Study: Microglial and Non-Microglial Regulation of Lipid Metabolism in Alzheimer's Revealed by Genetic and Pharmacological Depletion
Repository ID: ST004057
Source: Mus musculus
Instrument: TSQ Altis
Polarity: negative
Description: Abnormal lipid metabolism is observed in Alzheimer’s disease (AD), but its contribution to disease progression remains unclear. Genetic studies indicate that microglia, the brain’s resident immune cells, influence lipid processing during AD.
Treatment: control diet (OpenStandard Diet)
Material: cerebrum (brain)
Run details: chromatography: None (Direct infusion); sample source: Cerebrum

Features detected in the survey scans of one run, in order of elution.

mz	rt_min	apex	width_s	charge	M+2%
682.3	0.03	7.6e3	6	-	-
655.2	0.03	5.0e3	4	-	-
805.7	0.05	1.5e4	5	-	-
653.2	0.05	9.9e3	4	-	-
571.9	0.05	8.0e3	6	-	-
842.4	0.05	7.5e3	3	-	-
901.8	0.05	7.1e3	4	-	-
913.3	0.05	5.7e3	4	-	-
883.0	0.07	2.0e4	9	-	-
713.0	0.07	1.2e4	8	-	-
549.0	0.07	1.1e4	8	-	-
652.3	0.07	1.0e4	6	-	-
803.1	0.07	9.3e3	8	-	-
851.5	0.07	9.3e3	8	-	-
555.5	0.07	8.3e3	8	-	-
573.9	0.07	8.1e3	10	-	-
782.1	0.07	6.7e3	3	-	-
838.7	0.08	1.8e4	6	-	-
872.9	0.08	1.5e4	3	1	-
927.5	0.08	1.5e4	6	-	-
875.7	0.08	1.3e4	5	-	-
944.3	0.08	1.2e4	4	-	-
799.5	0.08	1.1e4	5	-	-
506.4	0.08	1.1e4	4	-	-
989.1	0.08	1.1e4	3	-	-
753.2	0.08	9.8e3	6	-	-
974.3	0.08	7.3e3	9	-	-
828.1	0.08	7.1e3	8	-	-
620.8	0.08	6.5e3	6	-	-
739.9	0.08	6.4e3	6	-	-
957.0	0.08	6.3e3	9	-	-
657.6	0.08	2.8e3	8	-	-
503.1	0.10	1.4e4	7	-	-
786.9	0.10	1.3e4	11	-	-
878.7	0.10	1.1e4	7	-	-
617.3	0.10	5.9e3	5	-	-
846.1	0.10	4.2e3	5	-	-
762.6	0.12	1.7e4	7	-	-
887.9	0.12	1.1e4	8	-	-
501.4	0.12	8.2e3	3	-	-
562.5	0.12	7.8e3	6	-	-
921.9	0.12	7.1e3	12	-	-
584.1	0.12	6.1e3	7	-	-
697.2	0.12	4.9e3	6	-	-
613.8	0.13	1.2e4	4	-	-
629.4	0.13	1.2e4	5	-	-
965.4	0.13	1.2e4	6	-	-
892.4	0.13	1.1e4	7	-	-
772.9	0.13	1.1e4	9	-	-
775.6	0.15	2.4e4	5	1	-
795.3	0.15	2.2e4	6	-	-
848.7	0.15	1.6e4	9	-	-
927.0	0.15	1.3e4	7	-	-
544.7	0.15	1.0e4	6	-	-
903.1	0.15	1.0e4	5	-	-
662.6	0.15	9.3e3	6	-	-
703.8	0.15	9.2e3	11	-	-
976.3	0.17	2.2e4	5	-	-
983.1	0.17	2.0e4	4	-	-
862.2	0.17	2.0e4	5	-	-
986.3	0.17	1.8e4	15	-	-
997.6	0.17	1.8e4	7	1	-
808.0	0.17	1.4e4	3	-	-
642.2	0.17	1.1e4	4	-	-
797.7	0.17	1.1e4	5	-	-
913.3	0.17	1.1e4	6	-	-
501.0	0.17	9.1e3	5	-	-
958.9	0.17	6.8e3	10	-	-
677.0	0.18	1.9e4	4	-	-
526.9	0.18	1.3e4	5	-	-
869.6	0.18	1.3e4	6	-	-
567.0	0.18	1.2e4	10	-	-
899.3	0.18	9.0e3	12	-	-
618.6	0.18	8.9e3	5	-	-
596.9	0.18	8.1e3	10	-	-
598.6	0.18	6.1e3	6	-	-
562.1	0.18	4.4e3	11	-	-
885.8	0.20	3.7e4	8	-	-
955.1	0.20	1.8e4	15	-	-
920.7	0.20	1.7e4	8	-	-
890.9	0.20	1.7e4	13	-	-
738.7	0.20	1.4e4	3	-	-
941.7	0.20	1.4e4	8	-	-
572.1	0.20	1.3e4	9	-	-
720.1	0.20	1.0e4	6	-	-
934.0	0.20	7.3e3	8	-	-
816.9	0.22	3.1e4	7	-	-
813.1	0.22	3.0e4	6	-	-
870.1	0.22	2.8e4	9	-	-
874.4	0.22	2.7e4	8	-	-
861.2	0.22	2.5e4	12	-	-
968.8	0.22	2.4e4	8	1	-
907.2	0.22	2.3e4	5	-	-
860.4	0.22	2.1e4	5	-	-
952.0	0.22	1.9e4	4	-	-
896.6	0.22	1.8e4	5	-	-
800.9	0.22	1.8e4	17	-	-
764.4	0.22	1.8e4	12	-	-
987.5	0.22	1.6e4	9	-	-
531.3	0.22	1.5e4	9	-	-
580.2	0.22	1.3e4	6	-	-
939.3	0.22	1.3e4	8	-	-
602.2	0.22	1.3e4	5	-	-
873.1	0.22	1.3e4	8	-	-
793.3	0.22	1.2e4	9	-	-
604.8	0.22	1.2e4	19	-	-
546.6	0.22	1.1e4	6	-	-
511.9	0.22	1.1e4	4	-	-
751.9	0.22	1.1e4	9	-	-
845.3	0.23	3.1e4	5	-	-
729.0	0.23	2.3e4	9	-	-
804.4	0.23	2.2e4	5	-	-
975.3	0.23	2.2e4	5	-	-
974.5	0.23	2.1e4	21	-	-
932.6	0.23	2.1e4	5	-	-
556.3	0.23	2.0e4	5	-	-
603.4	0.23	1.9e4	6	-	-
947.1	0.23	1.7e4	6	-	-
592.3	0.23	1.7e4	4	-	-
962.7	0.23	1.7e4	3	1	-
972.1	0.23	1.6e4	9	-	-
983.6	0.23	1.6e4	6	-	-
670.4	0.23	1.5e4	6	-	-
744.2	0.23	1.5e4	10	-	-
829.4	0.23	1.4e4	11	-	-
875.1	0.23	1.4e4	7	1	-
712.1	0.23	1.3e4	6	-	-
812.5	0.23	1.3e4	8	-	-
513.1	0.23	1.3e4	9	-	-
621.9	0.23	1.3e4	10	-	-
634.3	0.23	1.2e4	11	-	-
516.6	0.23	1.2e4	12	-	-
606.7	0.23	1.1e4	9	-	-
675.9	0.23	1.1e4	10	-	-
505.6	0.23	8.0e3	8	-	-
839.4	0.25	3.4e4	4	1	-
553.2	0.25	2.8e4	4	-	-
916.5	0.25	2.7e4	6	1	-
745.1	0.25	2.7e4	10	-	-
911.3	0.25	2.1e4	9	1	-
780.3	0.25	2.1e4	6	1	-
948.7	0.25	2.1e4	8	-	-
625.2	0.25	2.1e4	5	1	-
732.6	0.25	2.0e4	7	-	-
676.5	0.25	2.0e4	4	-	-
816.1	0.25	2.0e4	8	-	-
869.1	0.25	2.0e4	4	-	-
802.8	0.25	2.0e4	6	-	-
689.4	0.25	1.9e4	4	-	-
794.2	0.25	1.8e4	8	-	-
851.5	0.25	1.7e4	7	-	-
642.3	0.25	1.7e4	5	-	-
528.1	0.25	1.7e4	6	-	-
771.5	0.25	1.7e4	9	-	-
555.0	0.25	1.6e4	5	-	-
741.5	0.25	1.6e4	9	-	-
614.5	0.25	1.5e4	7	-	-
599.1	0.25	1.4e4	9	-	-
506.3	0.25	1.4e4	8	-	-
989.9	0.25	1.4e4	9	-	-
960.6	0.25	1.3e4	7	-	-
965.0	0.25	1.3e4	5	-	-
533.2	0.25	1.3e4	7	-	-
644.0	0.25	1.2e4	9	-	-
584.5	0.25	1.2e4	8	-	-
813.8	0.25	1.1e4	6	-	-
628.2	0.25	1.1e4	12	-	-
649.2	0.25	1.1e4	12	-	-
534.3	0.25	1.1e4	9	-	-
597.4	0.25	1.0e4	5	-	-
714.0	0.25	9.1e3	9	-	-
773.3	0.27	3.6e4	4	-	-
725.3	0.27	2.6e4	16	-	-
732.3	0.27	2.4e4	8	-	-
894.4	0.27	2.3e4	8	-	-
549.3	0.27	2.2e4	7	-	-
680.4	0.27	2.1e4	9	-	-
585.5	0.27	2.1e4	6	-	-
771.2	0.27	2.1e4	7	-	-
858.7	0.27	2.0e4	6	-	-
909.2	0.27	2.0e4	9	-	-
554.4	0.27	2.0e4	7	-	-
647.3	0.27	1.9e4	5	-	-
913.9	0.27	1.8e4	12	-	-
951.5	0.27	1.8e4	11	-	-
695.4	0.27	1.8e4	6	-	-
581.3	0.27	1.6e4	15	-	-
648.2	0.27	1.5e4	5	-	-
613.7	0.27	1.5e4	8	-	-
961.5	0.27	1.5e4	7	-	-
657.3	0.27	1.4e4	8	-	-
693.7	0.27	1.3e4	9	-	-
783.0	0.27	1.3e4	5	-	-
667.4	0.27	1.2e4	10	-	-
526.2	0.27	1.2e4	5	-	-
621.3	0.27	1.2e4	9	-	-
548.3	0.27	1.2e4	6	-	-
502.1	0.27	1.1e4	5	-	-
568.3	0.27	1.1e4	6	-	-
683.5	0.27	1.1e4	6	-	-
734.4	0.27	1.0e4	7	-	-
831.9	0.27	9.9e3	7	-	-
919.3	0.28	2.7e4	6	-	-
993.6	0.28	2.4e4	11	-	-
715.1	0.28	2.3e4	6	-	-
820.7	0.28	2.3e4	6	-	-
610.4	0.28	1.9e4	5	-	-
703.1	0.28	1.7e4	7	1	-
923.2	0.28	1.7e4	7	-	-
990.6	0.28	1.7e4	10	-	-
590.3	0.28	1.6e4	9	-	-
717.1	0.28	1.6e4	6	-	-
540.3	0.28	1.4e4	10	-	-
608.2	0.28	1.1e4	11	-	-
632.5	0.28	1.0e4	4	-	-
927.4	0.30	3.4e4	9	-	-
942.2	0.30	2.5e4	8	-	-
522.2	0.30	2.2e4	8	-	-
505.2	0.30	2.0e4	12	-	-
565.3	0.30	1.9e4	11	-	-
724.4	0.30	1.9e4	8	-	-
936.5	0.30	1.8e4	12	-	-
803.9	0.30	1.7e4	6	-	-
597.9	0.30	1.2e4	4	-	-
509.1	0.30	1.2e4	10	-	-
665.8	0.30	1.1e4	9	-	-
661.0	0.30	1.1e4	15	-	-
921.5	0.32	3.1e4	6	-	-
583.2	0.32	2.9e4	8	1	-
729.9	0.32	2.6e4	6	-	-
726.3	0.32	2.5e4	9	-	-
744.4	0.32	2.5e4	8	-	-
910.6	0.32	1.8e4	14	-	-
576.2	0.32	1.7e4	6	1	-
760.6	0.32	1.7e4	10	-	-
930.1	0.32	1.6e4	4	-	-
518.5	0.32	1.4e4	9	-	-
780.7	0.33	3.1e4	11	-	-
961.1	0.33	1.5e4	9	-	-
962.5	0.33	1.4e4	4	-	-
589.7	0.33	1.0e4	7	-	-
897.9	0.33	1.0e4	14	-	-
803.3	0.35	2.7e4	4	-	-
858.4	0.35	2.7e4	5	-	-
939.6	0.35	2.6e4	11	-	-
796.4	0.35	2.5e4	9	-	-
950.3	0.35	2.3e4	6	-	-
832.3	0.35	1.8e4	5	-	-
700.9	0.35	1.4e4	12	-	-
810.0	0.35	1.4e4	9	-	-
793.2	0.37	2.9e4	7	-	-
878.8	0.37	2.6e4	8	-	-
689.6	0.37	2.5e4	6	-	-
759.8	0.37	2.1e4	7	-	-
731.8	0.37	2.1e4	7	-	-
833.3	0.37	2.0e4	7	-	-
917.8	0.37	1.6e4	10	-	-
634.5	0.37	1.5e4	11	-	-
580.7	0.37	6.5e3	19	-	-
916.1	0.38	2.4e4	8	1	-
957.2	0.38	2.4e4	5	-	-
731.2	0.38	2.2e4	6	-	-
839.2	0.38	1.9e4	5	-	-
626.7	0.38	1.7e4	13	-	-
960.3	0.38	1.5e4	5	-	-
546.3	0.38	1.2e4	6	-	-
694.9	0.38	9.6e3	11	-	-
987.1	0.40	3.4e4	3	-	-
789.8	0.40	3.4e4	7	-	-
658.3	0.40	2.6e4	6	-	-
761.5	0.40	2.4e4	15	-	-
663.6	0.40	2.3e4	5	-	-
875.4	0.40	2.2e4	15	-	-
503.4	0.40	2.1e4	7	-	-
648.4	0.40	2.0e4	23	-	-
812.1	0.40	1.5e4	7	-	-
735.9	0.40	1.3e4	4	-	-
627.5	0.40	1.2e4	7	-	-
552.1	0.40	1.1e4	15	-	-
666.6	0.40	9.0e3	9	-	-
549.9	0.40	8.9e3	10	-	-
560.3	0.42	3.3e4	5	-	-
938.5	0.42	3.3e4	5	-	-
912.8	0.42	3.0e4	8	-	-
650.3	0.42	2.9e4	6	-	-
937.3	0.42	2.5e4	13	-	-
969.3	0.42	2.4e4	11	-	-
903.5	0.42	2.1e4	9	-	-
910.4	0.42	2.1e4	15	-	-
704.4	0.42	2.1e4	4	-	-
958.6	0.42	2.0e4	6	-	-
962.2	0.42	1.8e4	10	-	-
548.4	0.42	1.8e4	9	-	-
594.1	0.42	1.8e4	7	-	-
563.0	0.42	1.5e4	10	-	-
724.2	0.42	1.4e4	5	-	-
588.0	0.42	1.3e4	16	-	-
863.7	0.43	5.3e4	11	-	-
846.3	0.43	3.3e4	8	-	-
892.9	0.43	3.2e4	7	-	-
898.5	0.43	3.1e4	12	-	-
825.4	0.43	3.1e4	6	-	-
943.5	0.43	3.0e4	15	-	-
901.9	0.43	2.9e4	18	-	-
926.3	0.43	2.9e4	5	-	-
800.1	0.43	2.8e4	6	-	-
649.4	0.43	2.7e4	6	-	-
919.5	0.43	2.4e4	5	-	-
538.4	0.43	2.3e4	4	-	-
988.9	0.43	2.2e4	9	-	-
806.2	0.43	2.2e4	12	-	-
994.1	0.43	2.2e4	12	1	-
682.0	0.43	2.1e4	7	-	-
955.7	0.43	2.1e4	10	-	-
979.3	0.43	2.0e4	6	-	-
641.5	0.43	1.9e4	5	-	-
615.2	0.43	1.9e4	7	-	-
546.0	0.43	1.7e4	3	-	-
638.8	0.43	1.4e4	12	-	-
653.7	0.43	1.1e4	10	-	-
654.3	0.43	9.4e3	9	-	-
853.9	0.45	2.8e4	10	-	-
564.3	0.45	2.8e4	7	-	-
781.3	0.45	2.6e4	8	-	-
781.9	0.45	2.6e4	5	-	-
690.4	0.45	2.6e4	8	-	-
966.5	0.45	2.3e4	11	-	-
675.3	0.45	2.2e4	9	-	-
950.5	0.45	2.1e4	12	-	-
914.5	0.45	2.0e4	20	-	-
585.9	0.45	1.4e4	8	-	-
616.8	0.45	1.4e4	12	-	-
844.5	0.47	4.3e4	12	-	-
822.4	0.47	3.7e4	9	-	-
566.4	0.47	3.3e4	7	-	-
941.1	0.47	2.7e4	9	1	-
875.9	0.47	2.6e4	9	-	-
574.2	0.47	2.5e4	19	-	-
717.2	0.47	1.8e4	8	-	-
953.8	0.47	1.4e4	9	-	-
921.2	0.48	3.9e4	8	-	-
777.3	0.48	3.6e4	7	-	-
986.0	0.48	3.2e4	5	-	-
907.8	0.48	2.9e4	6	-	-
895.6	0.48	2.3e4	13	-	-
628.0	0.48	2.3e4	10	-	-
654.5	0.48	2.2e4	9	-	-
608.4	0.48	2.1e4	12	-	-
519.5	0.48	2.1e4	13	-	-
577.4	0.48	2.1e4	8	-	-
624.4	0.48	1.3e4	5	-	-
666.3	0.48	1.3e4	9	-	-
589.8	0.48	1.2e4	6	-	-
976.5	0.50	3.1e4	14	-	-
978.6	0.50	3.0e4	10	-	-
764.9	0.50	2.9e4	8	-	-
719.3	0.50	2.6e4	11	-	-
827.2	0.50	2.0e4	9	-	-
874.1	0.50	1.7e4	7	-	-
583.3	0.50	1.3e4	9	-	-
986.6	0.52	3.4e4	13	-	-
846.9	0.52	3.3e4	23	-	-
983.4	0.52	3.2e4	13	1	-
641.3	0.52	3.1e4	11	-	-
871.4	0.52	2.8e4	5	1	-
541.2	0.52	2.6e4	10	-	-
691.3	0.52	2.6e4	17	-	-
982.4	0.52	2.2e4	28	-	-
971.8	0.52	2.0e4	5	-	-
927.0	0.52	1.6e4	6	-	-
532.5	0.52	1.5e4	19	-	-
958.6	0.52	1.5e4	6	-	-
978.0	0.52	9.9e3	6	-	-
809.7	0.53	9.0e4	9	-	-
776.5	0.53	7.2e4	8	-	-
865.6	0.53	5.3e4	11	-	-
722.7	0.53	5.0e4	5	-	-
899.7	0.53	3.8e4	11	-	-
530.7	0.53	3.8e4	8	-	-
905.5	0.53	3.3e4	13	-	-
535.4	0.53	3.3e4	13	-	-
505.5	0.53	2.9e4	5	-	-
882.9	0.53	2.8e4	17	-	-
645.5	0.53	2.7e4	4	-	-
626.3	0.53	2.6e4	14	-	-
628.9	0.53	2.5e4	13	-	-
954.7	0.53	2.4e4	8	-	-
666.6	0.53	2.3e4	10	-	-
961.2	0.53	2.3e4	19	-	-
902.9	0.53	2.3e4	10	1	-
546.4	0.53	2.2e4	6	-	-
973.5	0.53	2.1e4	13	-	-
650.5	0.53	2.1e4	8	-	-
578.4	0.53	2.1e4	16	-	-
790.6	0.55	4.5e5	7	1	-
833.5	0.55	9.4e4	7	-	-
794.6	0.55	9.2e4	9	1	-
892.6	0.55	4.4e4	7	-	-
893.5	0.55	4.2e4	9	-	-
737.3	0.55	4.2e4	7	-	-
